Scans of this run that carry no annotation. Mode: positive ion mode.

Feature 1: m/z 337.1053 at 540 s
strong (>30%): 103.041 140.070 169.979 238.917 296.104 303.004 306.880 307.242 320.906 328.909

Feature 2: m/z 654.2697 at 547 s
strong (>30%): 338.102 654.270
medium (5-30%): 270.038 310.108 339.100 552.197 554.205 570.219
weak (<5%): 284.053 424.193

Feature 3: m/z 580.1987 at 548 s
strong (>30%): 338.100 580.195
medium (5-30%): 296.089 298.073 308.055 310.107 338.061 339.115 476.519 546.072

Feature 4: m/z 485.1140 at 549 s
strong (>30%): 485.119
medium (5-30%): 219.014 281.041 319.873 375.172 425.006 425.100 449.816 466.354 467.832

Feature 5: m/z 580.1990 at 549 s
strong (>30%): 580.197
medium (5-30%): 175.107 259.047 310.102 324.089 338.104 339.103 340.117 429.336 518.511

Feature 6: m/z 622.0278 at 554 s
strong (>30%): 622.027
medium (5-30%): 206.919 311.188 329.190 338.106 389.272 404.666 458.824 618.791 619.342

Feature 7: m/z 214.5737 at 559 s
strong (>30%): 194.058 203.068 212.069
medium (5-30%): 143.992 161.033 182.211 189.065 190.075 191.048 212.221

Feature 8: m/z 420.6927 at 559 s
strong (>30%): 341.123 350.128
medium (5-30%): 332.117 341.083 341.366 342.130 351.130 369.101 419.159
weak (<5%): 405.123

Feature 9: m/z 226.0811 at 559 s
strong (>30%): 149.013 167.022 203.067 203.134 212.136 213.058
medium (5-30%): 95.086 130.999 212.077 224.077

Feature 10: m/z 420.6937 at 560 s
strong (>30%): 332.117 341.122 350.128
medium (5-30%): 297.103 329.254 335.103 351.128 375.155 405.135 419.162

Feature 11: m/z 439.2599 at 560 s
strong (>30%): 341.123 350.128
medium (5-30%): 229.081 313.147 332.113 334.118 342.127 375.156 381.217 384.158

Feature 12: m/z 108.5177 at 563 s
strong (>30%): 87.005 96.012 97.028 98.006 104.035

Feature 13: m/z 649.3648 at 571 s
strong (>30%): 254.118
medium (5-30%): 105.035 255.121 310.110 338.104 340.121 647.278 649.368
weak (<5%): 105.064 341.123

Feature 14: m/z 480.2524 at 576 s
strong (>30%): 196.112 252.177 424.190 425.197
medium (5-30%): 184.111 194.096 197.119 253.175 439.825 480.247

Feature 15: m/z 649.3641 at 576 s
strong (>30%): 254.117
medium (5-30%): 105.033 255.122 338.107 396.253 649.362
weak (<5%): 121.030

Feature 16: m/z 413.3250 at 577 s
strong (>30%): 413.324
medium (5-30%): 136.008 163.153 241.177 269.920 280.181 349.230 355.302 368.875 370.837

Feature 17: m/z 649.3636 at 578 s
strong (>30%): 254.120
medium (5-30%): 105.033 255.120 314.156 338.102 339.108 340.114 396.252 617.930 649.365

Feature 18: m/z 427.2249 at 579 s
strong (>30%): 427.224
medium (5-30%): 108.087 145.103 174.791 182.813 229.199 235.036 241.217 375.175 425.377

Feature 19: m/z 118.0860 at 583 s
strong (>30%): 118.084
medium (5-30%): 76.936

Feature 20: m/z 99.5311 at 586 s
strong (>30%): 88.022 96.008 97.009 97.026

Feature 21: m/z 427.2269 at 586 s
strong (>30%): 212.008 251.068 299.058 309.213 347.164 364.443 370.287 370.851 378.849 401.240

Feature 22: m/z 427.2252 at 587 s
strong (>30%): 427.225
medium (5-30%): 147.119 189.898 326.821 373.208 381.236 387.251 401.987 409.061 425.220

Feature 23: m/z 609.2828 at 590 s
strong (>30%): 245.083 257.079 313.144 417.097 541.223
medium (5-30%): 229.089 314.147 429.098 542.225 609.292

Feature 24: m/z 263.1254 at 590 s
strong (>30%): 240.106 249.115 252.118
medium (5-30%): 177.052 178.050 186.053 189.053 231.111 241.112 258.119

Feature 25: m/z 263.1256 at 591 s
strong (>30%): 240.111 249.114
medium (5-30%): 159.040 168.044 177.053 178.051 222.107 231.102 241.119 252.113

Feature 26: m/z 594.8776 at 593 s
strong (>30%): 594.879
medium (5-30%): 354.212 593.273
weak (<5%): 305.684 306.669 411.263 415.744 467.799 506.838 523.844

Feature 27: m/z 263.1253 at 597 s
strong (>30%): 168.044 177.048 186.054 231.103 240.111 249.114
medium (5-30%): 159.037 252.117 258.117 261.126

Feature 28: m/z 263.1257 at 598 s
strong (>30%): 168.044 177.048 186.055 231.105 240.110 249.113 252.118
medium (5-30%): 159.034 187.056 261.124

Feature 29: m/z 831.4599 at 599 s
strong (>30%): 427.227 428.230 827.962
medium (5-30%): 110.015 508.726 545.925 695.914 781.469 805.136 828.982

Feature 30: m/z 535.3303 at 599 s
strong (>30%): 252.175
medium (5-30%): 184.118 196.115 247.935 253.180 305.000 420.877 502.010 533.314 535.324

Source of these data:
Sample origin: Citrus sinensis
MS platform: maXis 4G
Preparation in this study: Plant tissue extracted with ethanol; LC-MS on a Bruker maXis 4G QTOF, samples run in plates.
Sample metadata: hlb disease rating: 1; genotype: rootstock: Sour Orange; material: Roots; health: Survivor; strain: Parson Brown
Title: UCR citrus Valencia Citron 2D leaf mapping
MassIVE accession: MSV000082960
